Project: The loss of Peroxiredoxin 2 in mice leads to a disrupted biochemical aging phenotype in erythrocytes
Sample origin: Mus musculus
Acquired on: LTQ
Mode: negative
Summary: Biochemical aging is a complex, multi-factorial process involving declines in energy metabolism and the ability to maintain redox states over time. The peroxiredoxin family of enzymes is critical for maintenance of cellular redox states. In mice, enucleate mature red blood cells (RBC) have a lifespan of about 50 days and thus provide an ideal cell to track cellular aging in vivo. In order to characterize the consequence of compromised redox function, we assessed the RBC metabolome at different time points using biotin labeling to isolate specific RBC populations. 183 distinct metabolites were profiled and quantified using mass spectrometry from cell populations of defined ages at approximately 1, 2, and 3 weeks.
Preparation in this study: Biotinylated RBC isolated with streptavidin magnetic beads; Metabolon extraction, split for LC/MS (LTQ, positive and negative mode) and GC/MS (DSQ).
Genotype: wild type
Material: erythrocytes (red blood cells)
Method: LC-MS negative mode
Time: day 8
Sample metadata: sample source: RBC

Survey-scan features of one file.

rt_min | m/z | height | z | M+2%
5.93 | 343.3 | 1.2e4 | - | -
5.93 | 209.1 | 1.1e4 | - | -
5.93 | 178.3 | 9.5e3 | - | -
5.93 | 399.5 | 7.6e3 | - | -
5.93 | 869.1 | 7.3e3 | - | -
5.93 | 639.0 | 6.8e3 | - | -
5.93 | 507.8 | 6.0e3 | - | -
5.93 | 592.7 | 5.7e3 | - | -
5.93 | 410.5 | 5.7e3 | - | -
5.93 | 457.5 | 3.6e3 | - | -
5.93 | 204.1 | 3.1e3 | - | -
5.93 | 794.2 | 1.0e4 | - | -
5.93 | 723.3 | 6.6e3 | - | -
5.93 | 142.2 | 6.4e3 | - | -
5.93 | 682.0 | 5.8e3 | - | -
5.93 | 377.4 | 5.5e3 | - | -
5.93 | 775.6 | 5.0e3 | - | -
5.93 | 607.7 | 5.0e3 | - | -
5.93 | 688.4 | 4.9e3 | - | -
5.93 | 438.4 | 4.8e3 | - | -
5.93 | 273.2 | 4.5e3 | - | -
5.93 | 287.5 | 4.1e3 | - | -
5.93 | 894.1 | 3.5e3 | - | -
5.93 | 521.6 | 2.8e3 | - | -
5.94 | 460.3 | 1.4e4 | - | -
5.94 | 822.2 | 1.3e4 | - | -
5.94 | 392.6 | 9.2e3 | - | -
5.94 | 693.4 | 7.2e3 | - | -
5.94 | 689.3 | 6.0e3 | - | -
5.94 | 881.8 | 5.4e3 | - | -
5.94 | 439.4 | 4.5e3 | - | -
5.94 | 156.5 | 4.5e3 | - | -
5.94 | 642.7 | 4.2e3 | - | -
5.94 | 606.9 | 4.2e3 | - | -
5.94 | 583.7 | 2.8e3 | - | -
5.94 | 910.1 | 2.4e3 | - | -
5.95 | 829.4 | 1.1e4 | - | -
5.95 | 562.6 | 1.0e4 | - | -
5.95 | 260.1 | 7.9e3 | - | -
5.95 | 651.8 | 6.5e3 | - | -
5.95 | 408.5 | 6.2e3 | - | -
5.95 | 226.1 | 5.3e3 | - | -
5.95 | 880.0 | 5.0e3 | - | -
5.95 | 425.5 | 3.8e3 | - | -
5.95 | 218.2 | 3.0e3 | - | -
5.95 | 722.0 | 1.0e4 | - | -
5.95 | 707.4 | 6.7e3 | - | -
5.95 | 505.3 | 6.6e3 | - | -
5.95 | 100.2 | 5.7e3 | - | -
5.95 | 537.5 | 5.2e3 | - | -
5.95 | 849.2 | 5.0e3 | - | -
5.95 | 868.4 | 4.9e3 | - | -
5.95 | 866.1 | 4.9e3 | - | -
5.95 | 370.5 | 4.7e3 | - | -
5.95 | 710.0 | 4.1e3 | - | -
5.95 | 508.6 | 3.9e3 | - | -
5.95 | 565.6 | 3.4e3 | - | -
5.96 | 473.5 | 1.0e4 | - | -
5.96 | 678.7 | 1.0e4 | - | -
5.96 | 667.1 | 7.5e3 | - | -
5.96 | 723.7 | 6.4e3 | - | -
5.96 | 430.4 | 6.3e3 | - | -
5.96 | 382.4 | 5.6e3 | - | -
5.96 | 358.4 | 5.5e3 | - | -
5.96 | 507.2 | 5.5e3 | - | -
5.96 | 652.6 | 5.1e3 | - | -
5.96 | 777.9 | 4.5e3 | - | -
5.96 | 593.7 | 4.2e3 | - | -
5.96 | 455.5 | 3.7e3 | - | -
5.97 | 650.7 | 1.5e4 | - | -
5.97 | 595.7 | 1.2e4 | - | -
5.97 | 870.5 | 8.7e3 | - | -
5.97 | 265.2 | 7.2e3 | - | -
5.97 | 890.4 | 5.9e3 | - | -
5.97 | 732.7 | 5.5e3 | - | -
5.97 | 453.7 | 4.2e3 | - | -
5.97 | 657.2 | 3.4e3 | - | -
5.97 | 568.4 | 1.8e3 | - | -
5.97 | 397.3 | 1.3e4 | - | -
5.97 | 420.3 | 1.1e4 | - | -
5.97 | 692.2 | 9.9e3 | - | -
5.97 | 374.3 | 9.8e3 | - | -
5.97 | 442.5 | 9.7e3 | - | -
5.97 | 418.4 | 9.0e3 | - | -
5.97 | 907.3 | 7.9e3 | - | -
5.97 | 262.3 | 6.1e3 | - | -
5.97 | 371.1 | 5.9e3 | - | -
5.97 | 384.7 | 5.4e3 | - | -
5.97 | 656.4 | 2.5e3 | - | -
5.98 | 873.0 | 1.5e4 | - | -
5.98 | 837.3 | 1.2e4 | - | -
5.98 | 691.1 | 9.6e3 | - | -
5.98 | 363.3 | 9.2e3 | - | -
5.98 | 310.5 | 8.1e3 | - | -
5.98 | 355.4 | 6.8e3 | - | -
5.98 | 813.4 | 5.3e3 | - | -
5.98 | 918.2 | 4.6e3 | - | -
5.98 | 380.4 | 4.4e3 | - | -
5.98 | 582.3 | 4.3e3 | - | -
5.98 | 640.5 | 4.3e3 | - | -
